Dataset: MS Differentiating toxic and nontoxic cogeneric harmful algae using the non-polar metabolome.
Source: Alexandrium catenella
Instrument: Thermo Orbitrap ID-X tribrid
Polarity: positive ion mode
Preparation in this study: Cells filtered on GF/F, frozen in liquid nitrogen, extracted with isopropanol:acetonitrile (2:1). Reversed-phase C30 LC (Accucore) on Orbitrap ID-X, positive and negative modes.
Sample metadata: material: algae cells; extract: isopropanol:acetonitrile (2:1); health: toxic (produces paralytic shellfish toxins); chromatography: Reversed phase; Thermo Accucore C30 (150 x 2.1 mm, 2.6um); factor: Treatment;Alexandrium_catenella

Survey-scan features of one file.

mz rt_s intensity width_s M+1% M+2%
1623.444 488 8.3e6 3 119 61
1673.459 488 6.8e6 4 119 75
896.770 489 1.9e8 5 62 20
846.754 489 1.8e8 6 58 17
966.848 489 1.1e7 5 68 -
930.848 489 9.4e6 6 65 21
728.659 489 7.8e6 4 - -
700.627 490 2.0e8 5 48 10
870.755 490 6.7e7 5 63 18
1074.848 490 2.4e7 4 80 36
683.601 490 1.8e7 5 42 9
784.721 490 1.8e7 5 50 13
916.833 490 1.4e7 7 70 23
1383.220 490 1.3e7 4 87 45
998.817 490 1.0e7 5 60 24
1503.333 490 7.7e6 4 92 52
1529.348 490 6.9e6 4 108 63
820.739 490 1.3e8 6 57 16
770.706 490 4.6e7 5 52 11
705.583 490 8.8e6 5 58 10
1048.833 491 7.3e7 4 78 30
890.817 492 1.4e7 7 55 20
904.833 492 7.6e6 6 66 -
898.786 493 2.3e7 3 - -
1100.864 494 1.6e7 3 71 29
942.848 494 1.6e7 3 63 23
956.864 494 8.2e6 4 65 22
872.770 495 1.7e8 5 62 19
1006.880 495 2.7e7 8 - -
1018.880 495 1.3e7 9 72 31
1032.895 495 6.6e6 10 78 33
948.801 496 2.6e8 6 69 22
1777.520 496 2.2e7 6 113 80
922.786 496 1.2e9 6 66 23
1853.554 496 1.9e7 5 142 96
1751.507 496 1.6e7 5 120 78
1827.538 497 6.0e7 4 135 81
1801.523 497 4.3e7 4 142 94
1725.491 497 6.3e6 6 136 86
896.770 498 4.9e8 6 62 19
992.864 498 5.0e7 8 70 26
1007.883 498 1.9e7 8 41 12
1775.507 498 1.5e7 4 122 -
966.848 498 3.0e7 6 65 24
870.755 498 7.7e6 4 63 -
927.741 499 1.1e7 9 68 24
980.864 500 1.5e7 6 79 26
901.726 500 7.5e6 6 65 21
974.817 501 1.2e8 4 69 23
1044.895 501 9.9e6 4 72 29
1058.911 501 6.1e6 4 77 35
998.817 502 8.8e6 4 75 19
979.772 502 5.3e6 3 68 29
478.389 503 4.9e6 6 33 7
950.817 504 1.8e7 3 74 19
929.757 504 4.9e6 3 74 25
924.801 504 9.7e7 3 66 23
898.786 504 2.5e7 4 63 20
873.774 504 1.7e7 3 27 -
994.880 504 7.4e6 3 77 25
1000.833 504 5.9e6 3 70 29
1008.895 504 4.7e6 3 85 30
918.849 506 5.5e7 8 62 20
932.864 506 2.9e7 8 68 23
853.725 506 1.1e7 6 59 16
876.801 506 9.9e6 6 52 19
875.781 506 5.4e6 4 - -
848.770 507 8.6e8 6 58 17
1679.506 507 7.8e7 5 115 71
1653.491 508 1.6e8 4 116 70
851.779 508 3.2e7 6 18 -
822.755 509 8.5e8 6 57 15
1627.476 509 1.1e8 4 113 64
549.488 509 1.3e7 4 39 8
523.472 509 6.2e6 4 36 -
796.739 510 5.8e7 5 56 15
1601.460 510 1.6e7 4 123 72
1658.446 510 4.8e6 8 125 88
906.849 511 2.6e7 8 62 18
827.710 511 1.1e7 8 49 -
1632.431 511 5.6e6 6 102 54
892.833 511 4.9e7 8 69 18
900.801 512 1.4e7 4 67 17
1705.522 512 8.6e6 4 115 74
866.817 512 5.4e6 6 70 18
874.786 513 1.9e8 4 61 16
944.864 513 1.9e7 4 69 22
958.880 513 1.2e7 4 58 19
1142.932 513 6.7e6 6 74 27
972.802 513 5.8e6 4 66 -
898.786 514 2.2e7 4 67 -
879.741 514 6.2e6 9 57 18
1154.911 517 1.2e8 4 87 38
1159.866 517 4.9e6 3 76 35
1128.896 517 7.9e7 4 83 36
900.802 519 1.4e7 5 67 15
950.817 520 1.4e8 4 69 22
1020.895 520 1.1e7 4 77 27
1034.911 520 6.2e6 6 78 31
955.772 520 5.0e6 6 62 25
1831.569 521 6.5e6 4 112 88
924.802 522 3.3e8 5 65 23
994.880 522 2.8e7 4 69 26
929.757 522 1.3e7 6 66 20
1008.895 522 1.7e7 5 76 28
898.786 522 4.8e6 4 55 -
1002.849 524 2.0e8 4 72 28
1028.864 524 1.7e7 4 76 18
1072.927 524 1.3e7 4 65 27
1086.942 524 9.3e6 4 68 30
976.833 525 6.1e7 4 68 24
1007.803 525 1.0e7 5 78 28
478.389 527 5.4e6 17 36 -
714.619 528 5.7e6 3 49 13
881.756 530 1.3e7 11 60 18
972.896 530 6.2e6 4 62 28
1740.524 530 4.9e6 4 113 83
902.817 530 6.8e7 4 63 14
946.880 530 5.9e7 8 66 23
960.895 531 3.3e7 8 64 25
1761.585 531 1.1e7 4 126 83
876.802 531 1.0e9 6 62 19
1735.569 531 9.6e7 4 127 79
577.519 531 1.1e7 6 34 8
1709.554 533 1.3e8 5 125 71
1683.538 534 7.2e7 4 122 75
850.786 534 6.8e8 6 59 17
904.833 534 5.6e6 3 - -
1714.509 534 5.5e6 7 121 65
1657.523 535 5.9e6 4 140 90
920.864 535 5.6e7 6 73 22
824.771 535 3.5e7 5 56 16
934.880 536 3.1e7 6 68 24
855.741 537 1.1e7 7 66 19
926.817 539 4.7e6 4 73 24
1156.927 541 1.8e7 4 88 37
1094.932 545 4.8e6 9 67 -
978.848 545 4.8e7 4 72 23
902.817 546 1.6e7 4 58 19
1022.911 546 7.4e6 4 74 25
1036.927 546 5.3e6 4 77 29
952.833 546 1.0e8 4 68 23
957.788 546 8.9e6 5 66 22
1004.864 550 1.4e7 4 70 26
904.833 556 6.7e7 4 59 16
974.911 556 5.3e6 4 63 20
884.775 557 1.0e7 7 38 7
878.818 557 5.5e8 5 62 19
948.895 557 5.8e7 4 63 19
1739.601 557 2.9e7 4 121 75
962.911 558 3.4e7 5 63 19
852.802 559 2.3e7 4 56 18
883.772 559 1.6e7 7 - -
1122.964 562 8.1e6 8 79 -
1184.958 562 5.3e6 3 89 41
1150.995 564 1.4e7 7 81 34
1006.880 564 1.0e7 4 76 25
1124.979 565 6.7e6 4 77 25
1177.011 565 5.6e6 6 87 -
980.864 566 2.7e7 4 70 25
836.807 566 1.1e7 3 62 16
930.849 566 6.5e6 4 59 20
890.854 566 5.4e6 4 67 20
810.791 566 6.7e6 3 51 19
1032.896 566 5.8e6 4 77 30
932.864 569 2.8e7 4 63 18
1076.979 569 1.4e7 5 79 29
906.849 570 2.1e8 3 64 21
976.927 570 2.0e7 4 67 22
990.942 570 1.3e7 4 79 26
1102.995 570 1.1e7 4 71 26
911.804 570 7.1e6 3 57 18
880.833 571 9.5e6 3 61 16
1319.234 572 1.6e7 3 107 54
391.284 572 1.4e7 8 25 2
1179.026 572 1.2e7 3 83 34
1205.042 572 5.5e6 3 84 34
1034.911 575 1.5e7 4 76 26
1008.896 575 2.8e7 3 72 25
1105.010 577 3.2e7 4 77 31
1175.089 577 5.2e6 4 79 33
960.895 578 1.1e7 4 67 23
1131.026 578 7.6e6 4 79 28
934.880 580 6.1e7 4 67 23
1004.958 580 6.1e6 4 77 28
1018.974 580 4.8e6 4 72 31
908.864 580 5.8e6 4 61 18
1133.042 584 1.8e7 3 79 33
988.927 587 5.0e6 4 69 22
962.911 588 4.2e7 3 67 23
1032.989 588 4.8e6 4 70 29
478.389 669 9.6e6 145 31 -
492.405 669 4.7e6 144 - -
876.802 704 6.8e6 3 62 15
848.770 705 5.6e6 3 55 -
922.786 705 5.5e6 3 69 14
822.755 705 5.2e6 3 62 15
814.619 705 4.8e6 3 47 14
850.786 705 4.7e6 3 61 16
